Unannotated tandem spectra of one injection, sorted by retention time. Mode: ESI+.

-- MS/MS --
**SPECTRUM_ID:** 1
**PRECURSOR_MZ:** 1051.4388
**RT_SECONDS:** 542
   Ion m/z     height
  540.3804          2
  539.3934         12
  538.3974         32
  537.3934        100
  226.9475          4

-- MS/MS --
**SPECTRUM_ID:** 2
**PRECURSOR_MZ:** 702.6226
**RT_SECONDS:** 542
   Ion m/z     height
  699.4633         19
  639.4313         18
  371.1505         20
  275.1709         18
  226.9506        100
  190.1279         22
  173.1113         18
  159.9687         18
  158.9630         98
  130.9211         21

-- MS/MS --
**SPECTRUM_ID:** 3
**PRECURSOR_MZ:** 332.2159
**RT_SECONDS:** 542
   Ion m/z     height
  330.1898         45
  317.1675         41
  316.1935         33
  241.2709        100
  240.2672         49
  158.1026         70
  129.9862         62
  103.0549         23

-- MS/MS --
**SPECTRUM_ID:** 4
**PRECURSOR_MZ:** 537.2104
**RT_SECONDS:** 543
   Ion m/z     height
  513.3055         53
  493.3474         59
  489.3768         50
  370.2139         93
  369.2016        100
  342.4195         55
  334.2486         52
  218.8699         50
  145.0097         61
  115.9449         49

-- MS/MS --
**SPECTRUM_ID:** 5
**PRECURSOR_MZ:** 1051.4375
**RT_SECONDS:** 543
   Ion m/z     height
  539.3966         11
  538.3963         30
  537.3923        100

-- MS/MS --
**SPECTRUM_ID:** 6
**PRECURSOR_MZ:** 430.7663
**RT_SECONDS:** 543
   Ion m/z     height
  360.2499         31
  313.3089         33
  312.2922         58
  311.2920        100
  226.9610         35
  207.2019         23
  158.9641         43
  149.0697         39
  133.0864         36
  108.8664         27

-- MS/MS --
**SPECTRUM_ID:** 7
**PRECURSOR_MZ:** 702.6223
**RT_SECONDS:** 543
   Ion m/z     height
  700.4905         12
  669.3910         10
  551.1240         10
  481.2437         10
  436.9908         11
  309.9916         11
  265.9683         12
  227.9605         16
  226.9503        100
  158.9633         28

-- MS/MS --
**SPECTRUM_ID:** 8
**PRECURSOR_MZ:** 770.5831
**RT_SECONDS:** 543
   Ion m/z     height
  657.8807         11
  430.9051         16
  365.9651         13
  362.9228         10
  360.8734         10
  226.9524        100
  158.9647         27
  156.9894         10
  130.8822         12
  109.0845         10

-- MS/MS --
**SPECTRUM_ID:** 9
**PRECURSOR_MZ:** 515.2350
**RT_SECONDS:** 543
   Ion m/z     height
  513.4126         23
  391.7813         20
  298.2057         21
  226.9587         28
  158.9832         24
  158.9640         20
  144.0128         20
  143.0156        100
  133.0307         22
  115.0215         21

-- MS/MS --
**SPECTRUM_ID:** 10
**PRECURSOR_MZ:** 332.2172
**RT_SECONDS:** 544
   Ion m/z     height
  318.0716         27
  313.3647         32
  241.2815         36
  240.2687        100
  204.8736          4
  200.1438         28
  192.9647         28
  185.1189         32
  181.9516          9
  158.0886         26

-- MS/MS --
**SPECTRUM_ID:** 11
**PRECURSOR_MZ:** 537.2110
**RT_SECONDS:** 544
   Ion m/z     height
  535.3699         53
  529.4570         45
  525.3480         49
  520.2693         42
  479.8091         41
  441.9357         41
  369.2057        100
  342.0040         41
  291.9430         45
  261.9463         42

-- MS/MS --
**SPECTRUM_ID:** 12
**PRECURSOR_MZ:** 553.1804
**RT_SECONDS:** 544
   Ion m/z     height
  551.6378         49
  551.3646         53
  550.6224        100
  545.1234         38
  355.1613         37
  314.1809         33
  312.1755         38
  299.3448         31
  298.3481         34
  263.2040         30

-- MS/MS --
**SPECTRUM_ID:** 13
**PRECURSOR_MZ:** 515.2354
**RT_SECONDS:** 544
   Ion m/z     height
  499.0584         22
  394.4456         20
  371.1621         23
  226.9531         39
  144.0202         22
  143.0176        100
  123.1096         17
  122.0980         20
  115.0222         20
  105.0016         24

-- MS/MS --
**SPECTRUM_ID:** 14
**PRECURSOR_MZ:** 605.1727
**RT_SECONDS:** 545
   Ion m/z     height
  602.9317          5
  601.4763          6
  539.3978         12
  538.3997         32
  537.3950        100
  386.7910          5
  369.2015          7
  158.9609          5
  129.9800          6
  128.9519          6

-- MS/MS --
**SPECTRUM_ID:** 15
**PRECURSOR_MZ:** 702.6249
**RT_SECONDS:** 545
   Ion m/z     height
  699.9545         18
  699.4568         23
  656.3309         19
  430.1331         21
  397.2213         18
  364.9423         20
  362.9289         21
  226.9513        100
  158.9642         50
  145.9613         17

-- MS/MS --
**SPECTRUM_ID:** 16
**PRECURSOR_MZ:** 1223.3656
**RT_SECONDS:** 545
   Ion m/z     height
  711.3835         15
  710.3789         10
  709.3805         31
  580.3357         12
  579.3318         46
  578.3369         32
  577.3325        100
  410.1494          8
  409.1460         12
  240.9600         12

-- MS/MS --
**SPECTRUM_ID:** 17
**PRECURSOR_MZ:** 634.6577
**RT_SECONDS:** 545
   Ion m/z     height
  631.4413        100
  537.3907         56
  324.3320         40
  310.3145         41
  227.9639         40
  226.9533         52
  158.9626         53
  130.0890         36
  121.0162         35
  102.0190         39

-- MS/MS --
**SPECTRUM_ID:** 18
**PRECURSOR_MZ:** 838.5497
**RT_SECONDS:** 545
   Ion m/z     height
  818.5610         10
  538.4088         13
  537.3885         17
  530.3229         11
  430.9071         20
  362.9280         16
  247.9053         10
  226.9528        100
  207.2538         11
  158.9641         33

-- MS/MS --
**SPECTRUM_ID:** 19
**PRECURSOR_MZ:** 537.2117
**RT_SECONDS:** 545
   Ion m/z     height
  535.6346         50
  533.8536         59
  494.9234         51
  473.4178         50
  453.9067         50
  369.2044        100
  350.7978         59
  296.3224         51
  226.1137         50
  183.2079         50

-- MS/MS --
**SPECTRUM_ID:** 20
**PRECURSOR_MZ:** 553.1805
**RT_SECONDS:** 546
   Ion m/z     height
  551.3745         47
  550.6285        100
  534.2675         25
  405.0342         27
  302.1442         21
  298.3472         24
  264.2093         21
  256.2759         21
  174.1368         25
  144.9293         26

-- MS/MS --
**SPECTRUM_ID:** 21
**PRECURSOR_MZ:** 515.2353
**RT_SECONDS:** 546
   Ion m/z     height
  513.4170         14
  331.1020         15
  288.1807         16
  162.0269         14
  158.9649         20
  144.0107         14
  143.0169        100
  133.0338         14
  106.0054         17
  104.9997         29

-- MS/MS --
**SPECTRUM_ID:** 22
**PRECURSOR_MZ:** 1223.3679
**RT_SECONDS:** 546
   Ion m/z     height
  711.3840         12
  710.3837          8
  709.3749         27
  580.3353         12
  579.3292         48
  578.3373         33
  577.3337        100
  411.1382         13
  409.1470         20
  240.9592         13

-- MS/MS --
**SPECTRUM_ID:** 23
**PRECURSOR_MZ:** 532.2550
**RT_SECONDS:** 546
   Ion m/z     height
  528.2993         18
  491.3170         23
  487.3242         20
  484.2138         18
  408.7880         20
  162.0370         20
  161.0218         27
  145.0108         35
  143.0161        100
  115.0262         20

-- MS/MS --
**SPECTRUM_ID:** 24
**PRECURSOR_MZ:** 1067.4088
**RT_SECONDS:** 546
   Ion m/z     height
  555.3680         20
  554.3717         35
  553.3716        100
  552.4171         11
  551.4084         24
  539.3938         11
  538.3985         26
  537.3923         35
  313.1805         34
  264.2158          7

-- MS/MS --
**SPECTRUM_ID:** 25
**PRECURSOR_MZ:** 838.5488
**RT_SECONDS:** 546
   Ion m/z     height
  430.9106         12
  417.2740         12
  362.9219         23
  305.1406         13
  295.9423         12
  294.9339         18
  227.9520         19
  226.9510        100
  158.9663         19
  123.9480         12

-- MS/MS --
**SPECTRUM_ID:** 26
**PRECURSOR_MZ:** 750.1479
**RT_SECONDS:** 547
   Ion m/z     height
  712.3791         24
  711.3743         55
  710.3835         47
  709.3813        100
  695.3475         11
  694.3591          8
  693.3552         21
  653.3228          7
  505.1890          6
  387.2005          5

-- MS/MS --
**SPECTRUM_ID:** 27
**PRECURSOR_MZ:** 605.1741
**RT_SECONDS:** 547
   Ion m/z     height
  603.4539          3
  539.3988         16
  538.3974         32
  537.3948        100
  474.7750          3
  399.1364          3
  369.2122          5
  281.0663          3
  226.9588          3
  156.9875          3

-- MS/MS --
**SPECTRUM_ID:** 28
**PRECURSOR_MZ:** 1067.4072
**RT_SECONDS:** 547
   Ion m/z     height
  555.3758         25
  554.3724         30
  553.3726        100
  552.4094          7
  551.4054         14
  539.3891          5
  537.3966         30
  313.1801          7
  263.1956          8
  226.9558          8

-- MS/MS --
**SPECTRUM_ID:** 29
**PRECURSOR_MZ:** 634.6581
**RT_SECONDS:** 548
   Ion m/z     height
  631.4594         24
  569.3753         23
  413.2878         21
  336.1191         21
  309.2748         23
  281.1063         27
  227.9607         22
  226.9514        100
  158.9646         64
  122.1009         34

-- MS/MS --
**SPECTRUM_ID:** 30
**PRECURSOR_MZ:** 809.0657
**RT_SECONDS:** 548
   Ion m/z     height
  540.3890         13
  539.4097         19
  539.3083         12
  538.3971         56
  537.3951         53
  471.3423         13
  265.9576         18
  253.0463         12
  226.9518        100
  158.9650         57

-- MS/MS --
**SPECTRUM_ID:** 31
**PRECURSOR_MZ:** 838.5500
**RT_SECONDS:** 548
   Ion m/z     height
  768.4533         20
  434.9355         19
  430.9095         27
  362.9274         34
  294.9386         23
  226.9529        100
  221.7480         16
  177.8600         15
  158.9637         53
  112.9412         15

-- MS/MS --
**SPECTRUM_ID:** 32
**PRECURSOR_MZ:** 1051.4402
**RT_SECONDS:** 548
   Ion m/z     height
  540.3981          2
  539.3994         13
  538.4017         54
  537.3990        100

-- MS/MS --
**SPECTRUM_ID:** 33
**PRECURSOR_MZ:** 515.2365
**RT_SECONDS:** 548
   Ion m/z     height
  415.3063          9
  301.2328          9
  161.0272         24
  147.0195         10
  145.0108         13
  144.0217         11
  143.0162        100
  115.0210         32
  114.9342          9
  104.9994         27

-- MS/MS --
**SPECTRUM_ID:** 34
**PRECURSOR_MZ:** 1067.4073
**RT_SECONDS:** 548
   Ion m/z     height
  555.3696         40
  554.3726         46
  554.1266          6
  553.3704        100
  551.4128         18
  539.3929          5
  538.3995         10
  537.3974         23
  313.1829         18
  226.9511          6

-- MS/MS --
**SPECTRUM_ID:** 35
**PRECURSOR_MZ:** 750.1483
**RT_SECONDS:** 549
   Ion m/z     height
  712.3786         36
  711.3802         54
  710.3826         55
  709.3813        100
  695.3582         10
  694.3574         12
  693.3577         20
  653.3262          7
  637.3088          7
  331.1519          7

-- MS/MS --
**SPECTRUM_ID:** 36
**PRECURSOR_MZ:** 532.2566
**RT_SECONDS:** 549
   Ion m/z     height
  529.3679         19
  221.0852         11
  161.0309         28
  145.0144         26
  144.0192         12
  143.0166        100
  133.0349         12
  119.0131         14
  115.0211         21
  105.0003         23

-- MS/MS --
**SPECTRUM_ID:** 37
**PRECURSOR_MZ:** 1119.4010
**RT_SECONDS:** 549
   Ion m/z     height
  540.4025          4
  539.3903         17
  538.3997         61
  537.3962        100
  536.7476          3
  471.1031          3
  333.4144          2
  244.9820          2
  226.9492          2
  172.1159          2

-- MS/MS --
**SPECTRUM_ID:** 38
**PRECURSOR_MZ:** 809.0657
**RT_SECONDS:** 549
   Ion m/z     height
  539.3950         21
  538.3951         19
  537.3919         57
  401.9377         20
  362.9241         15
  303.1322         14
  293.1733         13
  226.9519         83
  226.9085         13
  158.9658        100

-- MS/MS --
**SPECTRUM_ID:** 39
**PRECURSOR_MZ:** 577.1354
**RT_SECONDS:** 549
   Ion m/z     height
  575.4117         30
  412.1493         38
  409.1467         32
  371.1648         36
  241.9666         31
  240.9594        100
  222.9473         41
  186.9501         41
  168.9322         45
  158.9692         37

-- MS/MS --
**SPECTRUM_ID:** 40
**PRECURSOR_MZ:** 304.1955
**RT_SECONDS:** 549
   Ion m/z     height
  304.1970         30
  302.1731         30
  213.2457         18
  212.2361        100
  177.2240         28
  160.1079         21

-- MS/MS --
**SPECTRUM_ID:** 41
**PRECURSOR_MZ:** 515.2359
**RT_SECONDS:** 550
   Ion m/z     height
  161.0251          5
  144.0213          9
  143.0171        100
  133.0327         17
  127.9981          5
  119.0182          6
  117.0164          6
  115.0221         47
  105.9975          5
  105.0019         32

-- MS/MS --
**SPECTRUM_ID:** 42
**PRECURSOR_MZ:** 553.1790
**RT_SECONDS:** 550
   Ion m/z     height
  551.6215         55
  550.6251        100
  550.3605         20
  528.6232         21
  520.3299         21
  325.2009         25
  314.1888         27
  313.1899         30
  311.2962         20
  299.3512         25

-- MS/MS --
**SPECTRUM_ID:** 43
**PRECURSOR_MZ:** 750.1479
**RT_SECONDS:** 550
   Ion m/z     height
  712.3749         19
  711.3758         50
  710.3806         60
  709.4752          8
  709.3792        100
  695.3542          9
  694.3553         11
  693.3477         27
  537.4022          8
  333.0717          9

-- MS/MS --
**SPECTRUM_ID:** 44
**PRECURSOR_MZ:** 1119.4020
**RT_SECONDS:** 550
   Ion m/z     height
  539.3985         19
  538.3994         24
  537.3950        100
  536.9928          2
  515.6010          2
  474.1051          3
  471.1068          5

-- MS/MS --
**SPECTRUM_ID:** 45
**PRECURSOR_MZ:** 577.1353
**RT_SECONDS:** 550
   Ion m/z     height
  410.1455         39
  409.1459         43
  242.9574         63
  241.9640         39
  240.9594        100
  224.9545         27
  206.1727         27
  183.1652         30
  168.9388         36
  164.9538         28

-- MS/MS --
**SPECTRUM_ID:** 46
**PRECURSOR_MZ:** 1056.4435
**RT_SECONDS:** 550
   Ion m/z     height
  541.3989          2
  540.3972         10
  539.3976         38
  538.3993         92
  537.3968        100

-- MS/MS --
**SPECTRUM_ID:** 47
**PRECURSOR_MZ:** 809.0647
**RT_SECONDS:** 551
   Ion m/z     height
  585.3144         21
  539.4335         23
  538.3996         22
  537.3948         80
  233.0743         23
  226.9483         95
  165.0995         28
  158.9627        100
  154.9941         23
  154.1355         28

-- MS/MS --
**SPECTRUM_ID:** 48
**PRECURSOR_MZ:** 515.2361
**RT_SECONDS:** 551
   Ion m/z     height
  161.0265          9
  145.0148          5
  144.0186          9
  143.0168        100
  142.9239          3
  133.0337          7
  119.0183          4
  115.0231         19
  110.8569          3
  105.0020         16

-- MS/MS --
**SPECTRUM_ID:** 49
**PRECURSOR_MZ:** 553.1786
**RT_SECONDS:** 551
   Ion m/z     height
  551.4438         48
  551.3550         52
  550.6322        100
  371.1783         40
  313.1849         44
  286.1541         52
  199.1322         40
  188.9446         39
  185.0744         49
  117.0925         46

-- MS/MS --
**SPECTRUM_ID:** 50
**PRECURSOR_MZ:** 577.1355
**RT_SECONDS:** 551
   Ion m/z     height
  575.4183         33
  575.3882         25
  558.6460         25
  407.1967         24
  371.1552         34
  242.9568         81
  240.9579        100
  196.9466         23
  186.9465         41
  168.9391         50

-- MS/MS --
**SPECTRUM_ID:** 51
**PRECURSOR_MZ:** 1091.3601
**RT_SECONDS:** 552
   Ion m/z     height
  581.3398          8
  580.3314         17
  579.3333         50
  578.3365         39
  577.3348        100
  411.1474         17
  410.1428          6
  409.1475         34
  242.9587         15
  240.9581         10

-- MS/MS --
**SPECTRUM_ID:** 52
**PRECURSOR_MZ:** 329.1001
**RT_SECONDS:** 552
   Ion m/z     height
  326.3286         42
  242.1858         48
  240.2674         41
  182.9424         58
  180.9456        100
  164.9520         54
  164.9334         62
  145.9929         43
  116.9332         79
  100.8906         48

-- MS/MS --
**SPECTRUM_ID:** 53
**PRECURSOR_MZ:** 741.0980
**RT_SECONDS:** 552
   Ion m/z     height
  737.5082         48
  615.3951         28
  537.3981         58
  536.3175         26
  348.9333         30
  311.2924         32
  242.9173         28
  227.1504         26
  226.9520         41
  158.9654        100

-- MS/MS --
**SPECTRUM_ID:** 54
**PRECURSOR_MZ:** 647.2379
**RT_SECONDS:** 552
   Ion m/z     height
  645.5015         74
  628.3434         67
  537.3903         69
  347.1770        100
  291.1099         88
  199.0255         55
  196.9476         49
  189.1646         49
  148.1192         76
  147.1179         96

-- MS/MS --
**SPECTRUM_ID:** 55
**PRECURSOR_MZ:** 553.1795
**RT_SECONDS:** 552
   Ion m/z     height
  551.3486         27
  551.1400         28
  550.6324        100
  528.6203         23
  488.8284         27
  313.1799         34
  299.3408         26
  283.2627         30
  275.0725         26
  158.9712         28

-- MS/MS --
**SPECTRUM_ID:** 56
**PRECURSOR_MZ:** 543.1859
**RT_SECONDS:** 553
   Ion m/z     height
  540.4045        100
  329.1078         35
  247.0270         27
  234.9574         30
  230.9971         22
  216.9821         32
  204.9855         26
  180.9472         34
  172.9965         22
  162.9360         51

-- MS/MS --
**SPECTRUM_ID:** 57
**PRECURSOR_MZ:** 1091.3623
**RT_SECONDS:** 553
   Ion m/z     height
  580.3349         13
  579.3337         62
  578.3378         32
  577.3336        100
  411.1449         24
  410.1455          7
  409.1475         28
  242.9544          7
  241.9697          6
  240.9565         34

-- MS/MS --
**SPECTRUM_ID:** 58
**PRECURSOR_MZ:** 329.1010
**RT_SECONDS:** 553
   Ion m/z     height
  222.9949         44
  216.9741         34
  196.9169         39
  182.9454         67
  180.9433         90
  162.9349        100
  144.9350         49
  134.9414         49
  116.9378         42
  116.9261         38

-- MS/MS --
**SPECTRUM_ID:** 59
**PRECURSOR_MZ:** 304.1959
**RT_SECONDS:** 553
   Ion m/z     height
  290.1949         37
  273.1284         48
  212.2325        100
  180.9485         45
  162.9359         63
  160.9371         41
  145.9304         38
  144.9350         77
  118.9281         49
  116.9268         42

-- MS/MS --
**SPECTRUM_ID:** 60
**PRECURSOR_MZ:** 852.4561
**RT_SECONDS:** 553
   Ion m/z     height
  691.9280         40
  579.3297         35
  338.3348         41
  306.8993         41
  242.9173         34
  226.9558         58
  143.0174        100
  139.9863         36
  129.9894         34
  121.0953         34

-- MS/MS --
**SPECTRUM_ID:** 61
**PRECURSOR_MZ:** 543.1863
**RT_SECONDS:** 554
   Ion m/z     height
  540.4005         93
  331.1198         61
  234.9597         51
  232.9943         68
  220.9823         48
  216.9857         71
  188.9686         51
  182.9427         87
  180.9463         90
  162.9378        100

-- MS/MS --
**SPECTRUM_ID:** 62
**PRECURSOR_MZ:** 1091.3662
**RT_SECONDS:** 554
   Ion m/z     height
  580.3436         15
  579.3345         55
  578.3427         48
  577.3347        100
  411.1487         12
  410.1548          6
  409.1480         26
  306.8939          7
  242.9556          8
  240.9601         20

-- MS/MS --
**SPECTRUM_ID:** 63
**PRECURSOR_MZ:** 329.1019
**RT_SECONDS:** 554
   Ion m/z     height
  216.9843         65
  180.9475        100
  164.9334         40
  162.9369         45
  156.0068         36
  144.9396         44
  140.9993         40
  134.9417         49
  116.9301         71
   98.9748         44

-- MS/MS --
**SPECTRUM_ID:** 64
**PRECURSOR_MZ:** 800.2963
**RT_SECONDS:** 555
   Ion m/z     height
  752.3716         51
  750.3744         43
  749.3619        100
  544.8715         47
  544.3698         79
  543.8770         66
  543.3804         92
  461.2808         47
  329.1139         44
  234.9531         44

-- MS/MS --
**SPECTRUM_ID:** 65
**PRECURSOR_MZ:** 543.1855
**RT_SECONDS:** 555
   Ion m/z     height
  540.4006         66
  331.1091         39
  329.1083         65
  231.0045         43
  216.9793        100
  192.9279         41
  172.9965         47
  164.9562         51
  162.9355         89
  134.9439         67

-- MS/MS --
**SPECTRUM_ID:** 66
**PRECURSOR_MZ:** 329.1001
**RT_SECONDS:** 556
   Ion m/z     height
  245.0085         69
  216.9811         78
  202.9680         49
  190.9694         64
  182.9430         94
  180.9440         63
  164.9313         44
  162.9352        100
  134.9411         83
  116.9282         47

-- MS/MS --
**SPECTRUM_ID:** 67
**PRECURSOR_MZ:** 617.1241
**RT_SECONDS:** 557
   Ion m/z     height
  577.3301        100
  409.1453         69
  242.9603         70
  240.9612         98
  224.9445         58
  216.9786         50
  180.9470         89
  178.9417         62
  168.9414         90
  152.9977         45

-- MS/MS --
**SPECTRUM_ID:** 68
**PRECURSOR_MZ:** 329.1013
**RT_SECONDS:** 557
   Ion m/z     height
  259.0258         38
  234.9913         41
  225.1059         30
  184.9355         35
  182.9435         77
  180.9474         95
  164.9286         59
  162.9360        100
  136.9359         67
  134.9391         61

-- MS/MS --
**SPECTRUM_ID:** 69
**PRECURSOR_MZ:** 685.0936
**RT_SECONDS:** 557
   Ion m/z     height
  611.8329         24
  539.3829         21
  538.3926         22
  537.3914        100
  366.9365         20
  344.9171         18
  195.0048         21
  173.0767         42
  173.0246         23
  158.9630         30

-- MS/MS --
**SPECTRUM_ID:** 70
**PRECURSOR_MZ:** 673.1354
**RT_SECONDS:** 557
   Ion m/z     height
  671.3798         24
  670.4777         26
  539.9210         19
  538.4036         24
  537.3907        100
  221.9190         21
  215.1521         17
  187.9302         24
  158.9580         18
  102.0650         19

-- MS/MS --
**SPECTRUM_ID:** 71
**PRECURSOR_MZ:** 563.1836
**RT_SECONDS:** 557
   Ion m/z     height
  560.2960        100
  559.4153         78
  436.9449         62
  288.1596         60
  282.3043         80
  226.9519         75
  220.9328         76
  158.9691         67
  155.0131         85
  143.9626         69

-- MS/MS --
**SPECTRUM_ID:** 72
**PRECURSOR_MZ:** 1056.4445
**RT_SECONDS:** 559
   Ion m/z     height
  541.3953          2
  540.3954         10
  539.3953         35
  538.3968         77
  537.3936        100

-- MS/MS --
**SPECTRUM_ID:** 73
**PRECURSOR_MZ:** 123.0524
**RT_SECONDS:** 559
   Ion m/z     height
  107.0796         48
  106.0659        100

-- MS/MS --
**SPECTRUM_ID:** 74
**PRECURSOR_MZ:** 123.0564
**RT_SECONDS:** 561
   Ion m/z     height
  121.0841         21
  110.0450         22
  108.9454         15
  107.0736         38
  106.0671        100
  104.1061         20
  103.9579          7

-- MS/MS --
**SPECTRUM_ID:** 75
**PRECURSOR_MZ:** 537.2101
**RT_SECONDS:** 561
   Ion m/z     height
  400.8592         39
  384.8481         39
  370.2042         37
  369.2001        100
  349.4050         36
  232.1843         38
  180.9867         66
  177.1834         40
  162.9783         36
  153.8486         41

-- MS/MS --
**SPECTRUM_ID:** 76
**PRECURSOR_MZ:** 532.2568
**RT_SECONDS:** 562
   Ion m/z     height
  458.8812         26
  403.3416         20
  395.0190         20
  384.8052         18
  355.7693         22
  234.9966         20
  188.1053         23
  180.9841         19
  143.0166        100
  115.0168         18

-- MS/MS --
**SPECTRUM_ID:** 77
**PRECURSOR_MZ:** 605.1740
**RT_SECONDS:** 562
   Ion m/z     height
  599.3593         38
  540.3922         40
  538.3908         81
  537.3901        100
  373.7169         35
  372.1713         45
  357.8031         41
  343.3636         36
  280.2722         49
  273.0391         48

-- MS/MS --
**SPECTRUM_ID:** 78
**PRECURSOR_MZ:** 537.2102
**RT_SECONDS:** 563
   Ion m/z     height
  498.4806         39
  385.1722         96
  375.7969         38
  329.1167         40
  293.3151         41
  289.8486         51
  285.8473         42
  234.9973         40
  216.9849        100
  133.9697         50

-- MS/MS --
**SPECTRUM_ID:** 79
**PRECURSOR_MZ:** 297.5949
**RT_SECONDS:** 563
   Ion m/z     height
  237.0098         49
  216.9827        100
  210.8797         46
  203.9719         44
  184.1843         53
  170.9240         69
  165.8954         51
  144.9650         89
  128.9497         42
  126.9513         74

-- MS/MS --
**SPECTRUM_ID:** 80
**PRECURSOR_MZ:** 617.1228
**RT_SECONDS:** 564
   Ion m/z     height
  404.1694         47
  403.1318         43
  240.9640         48
  219.0000         46
  216.9899         77
  180.9502         46
  164.9320        100
  162.9356         54
  159.9397         46
  140.9957         42

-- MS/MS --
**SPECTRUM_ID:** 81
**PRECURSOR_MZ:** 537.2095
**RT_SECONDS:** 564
   Ion m/z     height
  512.5664         71
  501.6844        100
  405.3660         71
  373.1428         83
  369.2139         74
  348.3375         80
  264.3318         74
  253.0043         71
  191.8991         77
  150.9932         77

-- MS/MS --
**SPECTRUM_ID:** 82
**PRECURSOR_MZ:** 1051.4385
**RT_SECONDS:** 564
   Ion m/z     height
  586.8442          2
  539.3909         11
  538.3973         33
  537.3926        100
  536.7075          2

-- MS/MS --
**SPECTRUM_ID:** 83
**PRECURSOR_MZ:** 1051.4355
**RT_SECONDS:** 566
   Ion m/z     height
  881.9931          3
  869.7416          3
  540.3940          3
  539.3973         13
  538.3979         43
  537.3934        100
  504.7698          3
  406.6978          3
  385.3634          3
  226.9492          3

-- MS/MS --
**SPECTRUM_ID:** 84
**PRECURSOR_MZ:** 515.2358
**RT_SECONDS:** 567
   Ion m/z     height
  433.3087         40
  409.1578         40
  386.7946         35
  382.7189         31
  357.9195         30
  309.3579         39
  296.8739         37
  269.3026         48
  143.0154        100
  105.0036         41

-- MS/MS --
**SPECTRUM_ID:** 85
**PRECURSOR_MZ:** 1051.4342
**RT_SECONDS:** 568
   Ion m/z     height
  728.2631          6
  540.3955          9
  539.4073         12
  538.3961         57
  537.4919          7
  537.3942        100
  506.8153          6
  436.8207          6
  431.4422          6
  220.1912          5

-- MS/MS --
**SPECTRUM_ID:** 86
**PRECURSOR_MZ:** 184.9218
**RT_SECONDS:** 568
   Ion m/z     height
  158.9256         38
  154.0633         37
  148.9532         38
  142.0562         53
  132.9547         60
  126.9679        100
  116.9718         83
  101.9507         64
   98.9621         70
   97.9721         85

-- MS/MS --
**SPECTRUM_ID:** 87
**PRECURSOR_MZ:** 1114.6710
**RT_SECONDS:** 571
   Ion m/z     height
  537.4137         12
  212.0054         16
  204.0059         21
  196.0361         63
  194.0356        100
  190.7815         16
  165.0121         15
  164.9200         13
  151.9363         14
  148.9751         14

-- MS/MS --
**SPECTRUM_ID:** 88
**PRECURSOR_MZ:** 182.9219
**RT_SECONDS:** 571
   Ion m/z     height
  158.9081         38
  140.9602         62
  134.9505         58
  126.9709         44
  114.9336         44
  105.9448         43
  101.9519         51
  100.9343         55
   98.9962         39
   97.9722        100

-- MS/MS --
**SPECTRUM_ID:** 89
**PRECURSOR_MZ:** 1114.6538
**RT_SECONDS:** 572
   Ion m/z     height
  901.4875          9
  197.0303          9
  196.0360         29
  195.0398         11
  194.0349        100
  192.0238         11
  176.0201         10
  171.9507          9
  155.9342          9
  139.0434          9

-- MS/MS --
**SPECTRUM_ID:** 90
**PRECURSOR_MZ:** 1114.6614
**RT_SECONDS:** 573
   Ion m/z     height
  972.6592          9
  204.0316          8
  198.1080          8
  196.0339         37
  195.0969          8
  195.0376         15
  194.0357        100
  194.0059          9
  176.0090          9
  148.8392         10

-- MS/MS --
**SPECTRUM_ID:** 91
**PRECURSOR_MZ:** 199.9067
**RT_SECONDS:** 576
   Ion m/z     height
  178.9228         43
  176.9741         43
  155.9291         41
  148.9654         41
  141.9733         49
  131.9761         77
  130.9660        100
  128.9496         43
  115.9814         61
  113.9641         46

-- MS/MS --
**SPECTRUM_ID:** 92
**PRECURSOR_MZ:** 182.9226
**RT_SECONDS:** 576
   Ion m/z     height
  140.9507         34
  130.9575         30
  128.9422         39
  126.9707         38
  117.0362         30
  116.9824         45
  113.9639         39
  100.9317         44
   98.9625         73
   97.9678        100

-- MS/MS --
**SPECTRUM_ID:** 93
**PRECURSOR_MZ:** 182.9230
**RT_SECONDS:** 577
   Ion m/z     height
  169.8900         39
  153.0129         42
  141.9560         36
  128.9497         35
  114.9636         42
  113.9644         41
  104.9568         35
  100.9304         42
   98.9685         87
   97.9699        100

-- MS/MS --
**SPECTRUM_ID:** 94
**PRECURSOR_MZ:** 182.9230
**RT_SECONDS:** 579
   Ion m/z     height
  170.0638         39
  155.9739         35
  130.9690         39
  126.9672         40
  119.9611         40
  114.9699         31
  113.9666         42
  101.9567         38
   97.9712        100
   95.9741         34

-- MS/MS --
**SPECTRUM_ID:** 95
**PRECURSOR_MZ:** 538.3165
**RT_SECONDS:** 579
   Ion m/z     height
  481.4585        100
  454.2628         80
  450.7150         75
  438.2115         66
  434.8101         82
  416.2458         74
  395.4621         75
  321.2533         82
  213.9632         65
  190.9521         77

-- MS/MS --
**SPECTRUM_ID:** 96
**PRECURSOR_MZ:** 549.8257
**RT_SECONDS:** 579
   Ion m/z     height
  523.9030         31
  507.1474         30
  448.7018         39
  431.9512         29
  249.0001         26
  202.8733         28
  177.8570         47
  115.9598        100
  102.9317         26
   95.0113         34

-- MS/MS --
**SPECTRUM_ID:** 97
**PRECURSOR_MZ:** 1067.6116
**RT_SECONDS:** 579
   Ion m/z     height
  863.5668         25
  690.9951         29
  490.7655         26
  176.9759         23
  174.9794        100
  166.9784         92
  164.9825        100
  150.9991         26
  149.9586         23
  104.9466         23

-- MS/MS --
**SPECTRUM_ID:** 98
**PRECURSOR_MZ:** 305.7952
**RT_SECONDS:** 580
   Ion m/z     height
  282.9072         50
  237.8777         56
  227.8948        100
  215.8948         53
  214.8900         45
  208.8816         54
  180.8869         45
  178.8750         46
  172.8584         43
  157.0146         55

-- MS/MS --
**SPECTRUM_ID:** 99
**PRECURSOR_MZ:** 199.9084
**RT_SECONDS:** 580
   Ion m/z     height
  186.9360         38
  168.0788         47
  141.9747         38
  138.9635         46
  136.9485         40
  131.9763        100
  130.9734         46
  125.9657         44
  117.9348         76
  115.9786         74

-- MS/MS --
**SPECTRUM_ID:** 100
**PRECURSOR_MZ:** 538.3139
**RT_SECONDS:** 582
   Ion m/z     height
  438.4445         88
  436.7583         88
  434.4529         80
  407.7982         97
  407.3161         80
  395.4816         90
  367.8068         78
  271.1315        100
  234.8849         78
  163.1052         90

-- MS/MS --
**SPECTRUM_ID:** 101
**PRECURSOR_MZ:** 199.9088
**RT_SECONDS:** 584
   Ion m/z     height
  174.9817         55
  165.9593         55
  141.9614         54
  138.9635         90
  131.9717        100
  120.9483         66
  115.9814         45
  114.9548         48
  113.9648         52
  101.9555         51

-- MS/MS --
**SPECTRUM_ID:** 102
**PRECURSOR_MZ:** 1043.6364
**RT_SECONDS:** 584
   Ion m/z     height
  712.1595         58
  669.9581         23
  385.4023         49
  214.0008         38
  153.0078         42
  151.0055         29
  143.0044         54
  124.9981        100
  123.0035         58
  120.9811         49

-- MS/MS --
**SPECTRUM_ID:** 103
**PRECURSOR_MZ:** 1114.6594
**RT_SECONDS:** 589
   Ion m/z     height
  837.9959         13
  721.7475         17
  534.7645         13
  207.8704         15
  198.0969         12
  197.0319         19
  196.0344         68
  195.0289         13
  194.0360        100
  148.9753         13

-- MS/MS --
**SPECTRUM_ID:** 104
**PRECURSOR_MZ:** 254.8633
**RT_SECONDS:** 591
   Ion m/z     height
  216.9400         95
  213.9166         76
  183.9055         37
  175.9088         35
  169.9291         35
  168.9237         41
  167.9177         43
  166.9017         38
  165.9005        100
  150.9787         45

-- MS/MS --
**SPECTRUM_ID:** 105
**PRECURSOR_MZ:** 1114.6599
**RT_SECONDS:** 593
   Ion m/z     height
  960.5507         15
  922.0651         18
  836.8962         23
  786.6162         20
  745.7158         17
  198.0382         27
  196.0312         47
  195.0322         26
  194.0351        100
  192.0319         26

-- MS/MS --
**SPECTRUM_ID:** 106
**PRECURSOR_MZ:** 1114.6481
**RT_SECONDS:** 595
   Ion m/z     height
 1068.7490         48
  941.5787         39
  937.5157         42
  908.6490         36
  713.6113         37
  196.0294         60
  194.0698         42
  194.0350        100
  192.0192         36
  123.9812         58

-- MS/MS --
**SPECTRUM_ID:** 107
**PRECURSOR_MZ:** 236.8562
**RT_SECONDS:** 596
   Ion m/z     height
  186.9444         47
  183.9131         49
  177.9128         47
  167.9139        100
  165.8955         63
  162.8844         55
  149.8998         42
  137.9637         42
  126.1447         56
  123.0346         43

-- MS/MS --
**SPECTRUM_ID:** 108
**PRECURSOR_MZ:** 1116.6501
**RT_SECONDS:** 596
   Ion m/z     height
  872.1922         25
  807.8124         24
  408.1566         37
  198.1054         24
  196.0310         37
  194.0375        100
  174.0135         24
  163.1054         29
  107.9693         31
   99.9212         40

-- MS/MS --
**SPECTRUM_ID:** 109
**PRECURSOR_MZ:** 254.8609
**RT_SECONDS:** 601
   Ion m/z     height
  201.8573         31
  185.8664         37
  184.8410         30
  183.8483        100
  182.8462         31
  178.8594         45
  177.8503         44
  168.8664         47
  160.8553         53
  149.8571         43

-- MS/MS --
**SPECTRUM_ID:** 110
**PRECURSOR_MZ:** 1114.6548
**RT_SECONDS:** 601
   Ion m/z     height
  780.5701         32
  752.3156         28
  703.3725         27
  211.9213         37
  201.9461         30
  195.9660         64
  195.0412         28
  194.9714         37
  193.9678        100
  107.9281         38

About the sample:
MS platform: maXis
Run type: standard
Material: natural product library compound MLS001140850
Method: Bruker maXis qTOF, positive ESI, C18 reversed phase LC-MS/MS
Study: NIH Natural Products Library
